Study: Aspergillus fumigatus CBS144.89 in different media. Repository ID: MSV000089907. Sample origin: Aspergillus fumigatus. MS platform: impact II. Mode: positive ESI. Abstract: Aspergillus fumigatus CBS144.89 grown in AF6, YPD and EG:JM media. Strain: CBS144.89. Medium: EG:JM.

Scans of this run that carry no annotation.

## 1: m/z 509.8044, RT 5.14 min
419.2278 17
415.2533 25
375.2007 27
371.2265 51
331.1733 53
327.1997 48
287.1465 59
283.1728 65
243.1192 68
239.1454 67
228.1242 19
221.1342 25
219.1190 21
199.0921 40
195.1181 61
177.1072 100
175.0918 20
133.0803 89

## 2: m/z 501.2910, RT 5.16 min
487.3111 21
415.2534 17
371.2260 21
331.1743 26
327.1997 43
327.0291 26
287.1469 38
283.1724 59
245.0885 18
243.1190 45
239.1452 49
221.1339 30
219.1187 15
199.0919 30
195.1179 40
177.1072 92
155.0650 17
133.0804 100

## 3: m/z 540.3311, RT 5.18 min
523.8068 32
523.3047 63
415.2535 31
375.2003 33
371.2270 50
331.1736 49
327.1999 57
287.1465 68
283.1729 75
272.1518 24
250.1380 28
243.1193 66
239.1454 84
221.1345 29
199.0922 37
195.1182 64
177.1073 100
133.0804 81

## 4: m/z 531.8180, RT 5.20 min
419.2273 22
415.2544 30
375.2006 31
371.2266 42
331.1738 43
327.1994 49
287.1465 54
283.1724 59
243.1193 59
239.1454 82
221.1345 34
219.1187 15
199.0921 26
195.1180 57
177.1073 100
175.0919 17
155.0647 22
133.0802 99

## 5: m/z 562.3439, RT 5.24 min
545.8197 24
545.3179 46
419.2271 22
415.2538 37
375.2003 31
371.2267 45
331.1736 46
327.1997 57
287.1466 58
283.1729 68
272.1517 20
243.1192 50
239.1455 73
221.1344 32
199.0921 30
195.1183 59
177.1074 100
133.0804 78

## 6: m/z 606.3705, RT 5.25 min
589.3447 28
459.2805 20
419.2277 25
415.2540 36
375.2007 36
371.2268 46
331.1741 41
327.1999 54
287.1465 54
283.1730 69
243.1195 47
239.1456 69
221.1347 36
213.0620 24
199.0924 21
195.1184 39
177.1076 100
133.0804 77

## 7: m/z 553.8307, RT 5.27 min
459.2802 16
419.2295 22
415.2531 27
375.2005 32
371.2260 50
331.1737 38
327.1997 53
287.1471 60
283.1723 63
265.1628 17
243.1190 40
239.1456 65
221.1346 27
199.0919 20
195.1180 54
177.1077 100
151.0914 16
133.0805 79

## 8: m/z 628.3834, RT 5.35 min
611.8594 25
611.3580 36
459.2806 24
419.2276 24
415.2537 37
375.2006 36
371.2267 43
331.1737 43
327.1999 57
287.1467 48
283.1730 69
243.1193 39
239.1457 65
221.1346 39
199.0921 22
195.1184 39
177.1074 100
133.0803 77

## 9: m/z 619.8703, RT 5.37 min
459.2803 26
419.2281 21
415.2538 36
375.2003 29
371.2269 42
331.1733 51
327.2004 49
287.1470 40
283.1727 69
265.1626 18
243.1196 39
239.1456 61
221.1343 35
199.0920 26
195.1180 38
177.1073 100
175.0919 20
133.0803 78

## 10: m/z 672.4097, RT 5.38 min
655.3850 20
463.2547 18
459.2805 20
419.2278 24
415.2537 28
375.2007 33
371.2270 36
331.1739 37
327.1999 41
287.1467 42
283.1731 58
265.1622 19
243.1196 30
239.1456 55
221.1348 33
195.1184 25
177.1075 100
133.0803 73

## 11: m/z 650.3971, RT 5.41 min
633.3711 25
459.2809 26
419.2275 24
415.2537 32
375.2006 32
371.2266 39
331.1737 40
327.1999 52
287.1465 42
283.1728 58
265.1622 19
243.1195 34
239.1454 51
221.1346 38
199.0922 17
195.1185 31
177.1075 100
133.0803 77

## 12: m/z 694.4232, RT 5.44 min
677.3976 20
459.2806 21
419.2273 24
415.2538 26
375.2007 31
371.2267 35
331.1736 36
327.1999 44
287.1465 37
283.1729 53
265.1623 18
243.1192 26
239.1457 45
221.1345 36
199.0921 19
195.1184 23
177.1074 100
133.0804 71

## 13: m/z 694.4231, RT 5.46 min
677.3967 18
463.2542 19
459.2803 25
419.2274 24
415.2537 33
375.2003 32
371.2269 38
331.1735 35
327.1999 49
287.1465 36
283.1729 61
265.1619 23
243.1192 28
239.1455 44
221.1344 39
195.1182 25
177.1074 100
133.0803 69

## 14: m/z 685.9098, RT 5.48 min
459.2811 23
419.2275 24
415.2533 35
375.2004 30
371.2267 37
331.1739 30
327.2002 42
287.1467 34
283.1730 60
265.1621 21
243.1189 35
239.1455 50
221.1348 41
219.1191 19
199.0919 21
195.1182 20
177.1076 100
133.0803 77

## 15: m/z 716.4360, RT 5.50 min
699.4108 16
463.2549 17
459.2812 22
419.2274 26
415.2542 32
375.2006 30
371.2268 37
331.1736 33
327.1998 50
287.1471 29
283.1732 48
265.1623 20
243.1194 24
239.1456 45
221.1348 39
195.1185 18
177.1076 100
133.0804 59

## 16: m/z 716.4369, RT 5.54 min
503.3059 15
459.2808 27
419.2273 22
415.2549 33
375.2011 33
371.2260 42
331.1734 34
327.1994 59
287.1465 32
283.1728 58
265.1616 16
243.1198 26
239.1457 42
221.1346 40
195.1188 18
177.1076 100
175.0913 18
133.0802 82

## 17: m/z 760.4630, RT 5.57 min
463.2552 21
459.2806 24
419.2273 26
415.2542 31
375.2006 32
371.2268 41
331.1740 29
327.1995 50
287.1461 29
283.1724 46
265.1613 27
243.1195 26
239.1457 44
221.1348 60
195.1184 17
177.1075 100
175.0914 23
133.0804 82

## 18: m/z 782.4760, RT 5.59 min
463.2540 20
459.2813 25
419.2280 24
415.2531 33
375.2007 26
371.2265 43
331.1738 25
327.1999 47
287.1463 26
283.1723 41
265.1626 17
239.1460 26
221.1343 37
219.1192 15
199.0918 15
177.1075 100
175.0918 16
133.0803 61

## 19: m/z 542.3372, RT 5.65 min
540.2393 21
539.2751 24
530.9865 25
525.3106 44
503.3074 49
476.3065 22
459.2811 31
415.2548 51
371.2262 61
331.1748 22
327.1999 31
283.1727 42
265.1623 37
239.1452 46
221.1346 50
195.1182 31
177.1080 100
133.0803 59

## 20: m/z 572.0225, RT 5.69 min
570.2618 28
569.2664 23
569.2402 23
560.6708 22
554.9988 18
532.2303 35
503.3069 31
459.2801 43
415.2540 38
371.2268 42
327.1999 43
283.1733 55
265.1615 42
239.1451 49
221.1339 46
213.1185 27
177.1075 100
133.0803 34

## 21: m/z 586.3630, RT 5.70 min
584.2257 59
583.2234 100
575.8442 14
575.0105 15
567.8344 14
567.3309 37
535.1906 19
415.2515 16
371.2270 18
336.1592 30
327.1995 19
309.1879 14
287.1452 16
283.1711 23
239.1457 20
221.1364 16
177.1074 53
133.0810 22

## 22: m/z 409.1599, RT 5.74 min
320.1119 14
303.0841 37
302.1371 48
302.1004 17
286.0782 13
285.0733 100
277.1051 44
275.0892 33
267.0622 18
259.0942 28
257.0780 21
249.1096 50
235.0932 21
232.1011 12
231.0979 84
222.1087 63
205.0821 22
203.1028 16

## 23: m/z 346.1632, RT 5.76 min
344.1373 100
326.1278 27
316.1437 31
300.1495 41
286.1415 31
282.1454 38
268.1334 44
256.1300 56
244.1318 27
240.1348 47
222.1224 27
210.1250 69
198.1239 52
184.0712 29
172.1289 28
167.0683 27
156.0762 29
155.1020 26

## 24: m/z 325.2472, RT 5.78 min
295.0721 7
280.0496 15
279.0911 12
239.1722 19
222.1454 15
210.1089 8
199.9499 9
198.9515 10
196.9346 8
181.0953 7
180.9400 10
171.1442 19
171.1098 15
170.0565 12
155.1210 17
154.1176 100
154.0809 25
120.0761 7

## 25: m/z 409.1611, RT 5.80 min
303.1393 15
303.0850 45
302.1366 56
302.1009 27
286.0769 15
285.0733 92
277.1049 55
275.0887 29
267.0627 21
259.0937 36
257.0780 39
249.1094 74
235.0934 27
231.0979 100
222.1090 77
217.0822 22
205.0825 33
203.1023 22

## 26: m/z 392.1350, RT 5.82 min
389.2052 19
330.1781 16
330.0951 20
311.1638 17
302.1364 56
282.1239 18
233.0896 16
232.0991 33
231.0974 39
209.1238 20
206.1143 22
205.1174 23
188.0665 18
182.0414 19
171.1433 18
155.1012 20
150.0210 26
149.0181 100

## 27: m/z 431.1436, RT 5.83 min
431.1456 38
428.2151 22
388.1359 30
360.1043 49
318.1032 26
317.0991 100
299.0905 31
273.1222 35
243.0737 30
241.1292 54
238.1380 27
231.0585 51
226.0823 20
194.1123 28
188.0658 24
178.0812 21
156.0961 29
131.9250 29

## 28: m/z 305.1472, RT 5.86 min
303.2804 35
263.1371 49
243.1450 39
242.1139 38
222.0517 37
219.0718 47
212.1022 51
198.1241 39
185.0665 82
175.0820 76
174.0515 47
172.1074 56
158.0548 100
157.0707 67
146.0546 54
132.0388 88
130.0596 83
120.0751 60

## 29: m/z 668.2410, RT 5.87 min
668.2415 100
651.2311 13
650.2302 44
641.2488 11
640.2457 23
623.2319 12
622.2362 36
555.1562 10
554.1729 11
537.1458 17
527.1611 12
509.1505 22
492.1232 21
420.1065 13
419.1024 54
402.0735 8
381.0908 29
373.0957 9

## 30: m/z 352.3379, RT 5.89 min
309.1432 16
307.0727 35
289.0648 20
269.1830 21
265.1321 17
254.0088 18
240.1204 24
235.9986 100
227.1952 16
218.1139 18
217.9891 51
194.1123 40
192.0961 19
182.1492 39
172.1301 16
162.0872 84
144.0753 26
120.0757 32

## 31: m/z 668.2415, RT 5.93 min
668.2404 100
650.2257 40
640.2460 40
537.1438 27
509.1496 37
432.1519 26
419.1033 64
416.0652 41
395.1544 27
381.0908 40
342.1308 27
334.1400 27
245.1107 27
243.0748 28
215.1395 39
215.0775 34
180.0928 29
133.0799 36

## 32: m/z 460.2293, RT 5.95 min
362.0172 26
340.1607 38
339.1577 100
336.1582 22
306.1837 22
301.1452 26
297.1791 21
275.1731 24
257.1122 28
253.1143 25
229.1667 32
228.0948 21
222.1096 43
200.0875 23
188.0689 41
184.0594 24
152.0656 22
144.0757 21

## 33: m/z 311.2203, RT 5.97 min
309.1581 44
193.1187 35
183.1120 51
173.1276 54
171.1124 36
164.8678 47
161.1267 29
160.0698 48
159.1107 43
152.1024 40
147.1111 100
145.0952 81
143.0814 38
133.0954 40
131.0796 74
121.0598 42
119.0809 35
117.0641 48

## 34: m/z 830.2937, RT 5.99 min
830.2938 63
828.2846 10
812.2776 9
811.2694 16
810.2689 28
794.2752 13
716.2390 8
710.2521 32
693.2483 9
692.2402 13
669.2449 48
668.2409 100
650.2291 21
640.2446 10
454.1477 14
261.0822 12
249.0952 10
213.1182 9

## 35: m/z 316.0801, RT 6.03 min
302.2456 41
257.2666 44
255.1246 35
217.0934 56
215.1356 43
201.1343 54
198.1217 34
198.0842 44
184.0721 65
178.0570 35
160.0461 90
158.0561 39
156.0769 37
155.1023 41
155.0283 100
154.0804 54
120.0765 37
118.0802 37

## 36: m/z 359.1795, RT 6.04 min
357.1608 14
295.1038 12
276.0665 15
258.9189 15
250.0643 11
249.0738 31
248.0706 100
229.0578 11
227.0629 11
218.0633 12
214.1028 17
211.0476 28
200.0866 13
196.0929 41
194.1140 12
168.0977 20
166.0815 27
152.1006 12

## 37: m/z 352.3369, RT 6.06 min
319.1183 27
289.0645 24
261.0670 20
248.0719 100
227.1974 39
225.1981 19
222.1078 25
219.0718 40
217.0681 19
211.0453 29
208.0028 94
206.0513 21
205.0941 34
194.0763 20
175.0815 23
174.0497 21
145.0946 19
134.0897 25

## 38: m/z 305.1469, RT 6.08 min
219.0723 57
204.9329 17
202.0457 17
198.1229 18
195.0872 18
186.1237 13
185.0667 19
175.0825 25
174.0499 40
173.0665 34
172.1076 13
159.0569 16
158.0551 100
157.0708 51
146.0549 18
132.9348 19
132.0389 65
130.0595 43

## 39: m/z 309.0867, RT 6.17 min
294.2408 22
293.2087 13
278.2173 20
277.2140 100
276.1207 11
275.1995 9
265.1537 11
263.1363 10
259.2025 14
254.8654 9
219.0717 15
212.1593 14
195.1333 13
182.1490 20
172.1289 24
165.1227 16
155.1014 23
136.1065 15

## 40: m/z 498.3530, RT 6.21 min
327.2248 14
325.2468 20
323.2343 6
311.2304 12
310.2170 5
309.2167 14
308.2381 9
307.2362 20
292.1875 7
269.0916 5
172.1476 9
172.1283 5
171.1441 100
157.1286 33
155.1202 9
154.1176 47
153.1334 5
140.1021 9

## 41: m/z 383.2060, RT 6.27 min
381.1828 35
274.1151 37
266.0791 54
265.1542 36
254.0785 37
234.1121 68
226.0819 100
224.1042 34
215.1234 46
210.1039 36
206.0365 41
195.1346 53
194.1104 47
190.1533 72
190.0809 79
178.0999 37
149.1269 39
118.0811 42

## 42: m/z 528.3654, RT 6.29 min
369.1989 12
351.2634 9
341.2430 20
335.1586 15
323.2312 24
319.1302 9
311.1643 10
311.1329 11
305.2206 11
297.1830 12
293.0880 10
282.1480 10
255.1323 11
225.0399 18
172.1289 15
171.1440 100
170.1104 10
154.1164 30

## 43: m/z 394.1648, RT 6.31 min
334.1427 47
330.1477 26
316.1321 54
304.1317 72
302.1359 64
295.1418 27
292.1314 40
288.1370 55
260.1417 36
258.1266 39
246.1236 27
231.0979 37
225.0747 22
222.1092 38
205.0820 47
179.1024 29
168.0756 41
149.0186 100

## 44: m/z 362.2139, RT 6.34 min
362.2146 27
360.1803 23
360.1031 18
358.9792 22
347.1592 24
328.1830 29
327.1797 100
326.1956 20
321.0883 50
315.1884 19
310.1071 18
215.1238 90
212.1605 25
200.1599 28
194.1107 20
190.0821 21
187.0924 37
170.1127 28

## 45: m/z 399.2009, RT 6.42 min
309.0679 77
279.2143 39
268.0494 48
257.1517 45
234.1478 46
233.1497 63
222.1075 56
215.1390 100
211.1404 50
208.1034 39
205.0831 49
187.1428 57
177.0871 53
173.0914 40
163.0692 38
149.0907 86
139.0697 37
129.0132 40

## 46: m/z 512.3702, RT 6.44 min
405.1740 4
387.1651 7
376.0946 3
342.2451 3
341.2433 10
326.2507 3
325.2471 18
324.2337 5
323.2309 21
308.2201 4
306.2038 3
305.2198 6
215.9742 4
172.1477 10
172.1294 3
171.1442 100
155.1212 6
154.1173 49

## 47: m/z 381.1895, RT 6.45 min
364.2197 10
337.2315 28
336.2266 100
295.1937 14
292.1302 7
263.1177 7
263.1009 8
253.1705 5
237.0626 9
234.1099 5
227.0785 10
222.1084 5
209.0675 11
208.1278 5
196.1283 6
190.0826 8
182.1479 6
154.0440 5

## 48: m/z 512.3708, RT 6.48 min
405.1748 3
387.1638 10
342.2458 4
341.2427 13
326.2490 4
325.2470 23
324.2337 4
324.2148 3
323.2306 22
308.2203 6
307.2359 3
306.2037 6
305.2199 7
172.1476 8
172.1279 4
171.1443 100
155.1210 5
154.1173 49

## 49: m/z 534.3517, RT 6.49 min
534.3525 100
522.0900 2
433.1371 2
405.1702 2
388.1640 2
364.2298 3
363.2235 18
360.2013 2
348.2319 3
347.2284 14
337.1790 2
310.1553 2
309.1499 6
292.1353 2
289.1497 2
266.9950 2
210.1071 2
194.1095 2

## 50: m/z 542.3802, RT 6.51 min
486.2849 23
485.2753 19
433.2096 45
416.1990 31
415.1955 91
351.2615 20
333.2517 18
325.2482 16
325.1193 17
310.1577 19
307.2359 43
301.0513 21
294.8677 22
199.1763 31
196.1085 17
174.0500 17
171.1447 100
154.1175 68

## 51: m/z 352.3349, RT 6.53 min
295.2715 10
280.2611 11
269.0573 11
255.0504 11
251.0839 10
245.1236 33
232.1270 11
224.1992 10
221.1223 11
218.0444 11
207.9693 14
195.1114 10
194.1135 12
182.1494 26
162.0862 53
155.1024 17
154.1175 29
120.0760 100

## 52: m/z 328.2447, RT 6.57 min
325.2901 83
313.1308 39
310.2359 34
294.2421 68
293.2095 100
292.2236 84
291.1924 48
286.2813 34
285.2763 90
279.2298 62
277.2141 95
275.1984 61
193.1179 79
172.1291 41
171.1447 36
170.1124 47
168.0968 61
155.1017 44

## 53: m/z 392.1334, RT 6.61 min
392.1357 15
347.1310 15
346.1275 100
345.1788 12
339.2000 11
338.2176 10
337.2167 32
337.0520 14
336.1715 11
313.1666 42
311.1635 25
294.2374 10
208.1286 11
195.1178 14
172.1288 12
167.0273 29
149.0174 44
129.0492 18

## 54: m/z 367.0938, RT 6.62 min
365.1917 18
365.1525 26
364.2119 27
355.0661 22
323.2252 17
321.0893 43
320.1479 23
254.0951 17
241.1763 18
227.1248 73
224.1226 21
220.1286 24
200.1604 21
195.1142 19
194.1109 100
170.1139 19
155.0995 16
129.0491 27

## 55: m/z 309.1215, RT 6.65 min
237.8754 40
220.0396 36
204.0973 48
195.1325 32
184.9075 62
180.0170 54
179.1401 54
170.0549 82
168.0752 66
166.8969 79
164.0095 42
159.0864 100
154.1168 57
150.9901 59
149.0928 37
132.0752 69
130.0597 64
121.0584 40

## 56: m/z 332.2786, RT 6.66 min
330.0906 42
314.2313 36
295.1914 30
279.2285 25
233.1856 28
231.0568 32
217.1904 29
213.0704 81
212.1390 45
202.9189 25
195.1169 37
184.9072 63
168.8946 92
168.0835 26
166.8964 100
159.1104 29
154.9961 26
137.0903 30

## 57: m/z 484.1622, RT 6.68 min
481.2098 60
481.1484 50
480.2434 47
466.3875 36
465.3764 74
465.3359 36
464.1178 50
463.8072 36
445.7949 60
444.2522 60
422.2619 40
406.1465 51
387.2089 85
369.1924 44
311.2321 41
294.2388 44
261.0859 100
118.0799 35

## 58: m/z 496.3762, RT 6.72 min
494.2623 5
441.8043 5
336.0915 3
326.2494 8
325.2464 42
308.2204 9
307.2377 6
283.1413 4
241.1526 3
194.1109 3
185.1598 5
172.1472 12
172.1290 6
171.1444 100
170.1118 4
155.1210 11
155.1016 4
154.1176 58

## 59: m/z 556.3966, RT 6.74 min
387.1640 16
369.2746 31
352.2637 7
351.2630 23
341.2433 26
334.2337 6
333.2529 9
324.2336 8
324.2169 8
323.2312 23
306.2033 6
305.2222 6
223.0602 6
199.1754 10
182.1498 9
172.1474 16
171.1442 100
154.1179 53

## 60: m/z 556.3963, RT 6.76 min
405.1771 13
387.1630 33
369.2736 23
355.0685 21
351.2615 42
341.2405 36
333.2528 13
325.2455 14
323.2312 32
309.1506 12
305.2197 16
223.0612 13
199.1772 13
173.1492 13
172.1283 20
171.1441 100
154.1175 69
152.1027 12

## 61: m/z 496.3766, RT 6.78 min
398.1970 3
397.1935 22
366.1080 3
326.2534 3
325.2468 30
309.1577 6
308.2202 5
307.2351 7
306.1299 3
292.2226 4
283.1414 5
172.1467 16
171.1443 100
170.1135 5
167.1007 3
155.1205 7
155.1007 3
154.1173 50

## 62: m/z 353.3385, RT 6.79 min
353.3410 12
350.2271 6
347.3322 5
339.2349 4
339.1221 4
330.3253 29
329.3216 100
313.3124 6
312.3134 25
311.3108 95
309.2951 7
241.2304 5
227.2151 5
213.1992 5
199.1828 4
185.1676 6
157.1354 5
127.0881 5

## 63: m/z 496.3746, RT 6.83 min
496.3761 2
494.1971 3
493.2155 3
483.3532 2
459.8152 2
339.2633 3
327.2532 2
327.2254 2
326.2498 18
325.2469 100
311.2348 2
308.2168 5
294.2402 2
205.9449 3
172.1275 2
171.1451 7

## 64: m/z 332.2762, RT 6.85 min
330.0947 62
295.1930 46
254.8665 61
250.0861 42
231.0591 81
213.0712 99
212.1499 42
186.1435 43
184.9069 64
174.1229 65
173.1264 43
172.8586 43
168.8936 60
166.8972 100
156.0767 43
147.1113 85
140.1365 45
121.0959 84

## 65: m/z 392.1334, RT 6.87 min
373.2769 14
372.2742 29
337.2191 15
328.1179 26
311.1630 14
309.1475 18
307.2402 18
286.0779 14
283.1675 16
268.2249 20
259.0968 15
258.0862 14
240.2281 22
231.0979 82
227.1959 21
220.0557 15
205.0830 49
149.0181 100

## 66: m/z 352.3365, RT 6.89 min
350.2280 77
301.2143 56
246.1257 59
243.1690 48
227.1982 50
225.1247 52
225.0425 67
219.9733 54
215.0448 50
211.0468 100
200.8645 51
196.1073 54
194.1118 80
183.1528 50
180.0938 48
179.1386 89
154.1171 62
125.1256 52

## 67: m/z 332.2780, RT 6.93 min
330.0915 38
261.2173 47
243.2066 36
225.1553 38
186.1428 40
172.1284 35
169.1169 42
167.1388 78
165.1219 34
163.1432 43
155.1020 100
151.1053 50
145.0946 33
139.1066 47
135.1114 95
133.0953 46
121.0953 57
119.0799 34

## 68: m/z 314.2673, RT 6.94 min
263.8625 36
256.2611 100
242.0286 39
201.1595 35
191.0367 55
165.1210 44
162.9460 35
161.1254 64
160.1166 35
155.9891 35
155.1028 35
154.0592 78
152.0287 47
149.1266 50
148.9306 39
145.0959 65
140.9825 57
135.1119 38

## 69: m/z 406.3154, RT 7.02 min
389.3080 8
388.3051 30
371.2983 21
370.2950 83
352.2839 5
340.2837 8
310.2711 17
309.2641 20
282.2395 5
280.2602 11
269.2644 25
268.2608 100
256.2607 5
244.2602 28
227.2519 6
226.2493 20
198.0289 4
169.9977 4

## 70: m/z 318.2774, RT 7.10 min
220.1741 16
219.1705 100
204.1424 2
203.1390 13

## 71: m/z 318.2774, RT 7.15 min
221.1768 4
220.1741 16
219.1707 100
203.1388 13

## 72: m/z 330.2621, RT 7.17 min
275.1982 42
261.2191 60
231.0582 38
193.1556 48
187.1429 42
170.1141 40
169.1172 44
167.1009 41
166.8963 44
161.1262 52
159.1129 46
155.1022 100
150.0950 47
149.1268 41
145.0957 35
141.0848 42
135.1129 34
125.0904 37

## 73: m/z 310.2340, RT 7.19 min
293.2104 59
275.1992 80
235.8320 58
234.1230 57
221.1865 60
193.0995 74
179.1363 65
171.1130 66
166.8972 88
165.1227 78
162.0948 58
157.0953 75
147.0741 69
145.0953 98
140.1020 76
133.0943 100
123.0741 85
119.0798 64

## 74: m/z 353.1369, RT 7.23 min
353.1362 9
350.2297 17
339.2336 14
330.3246 25
329.3219 100
312.3138 26
311.3112 93
309.2960 11
293.2084 6
292.2255 10
291.1368 7
283.2798 5
276.0424 5
241.2317 7
227.2154 7
191.1017 12
189.0868 11
127.0874 5
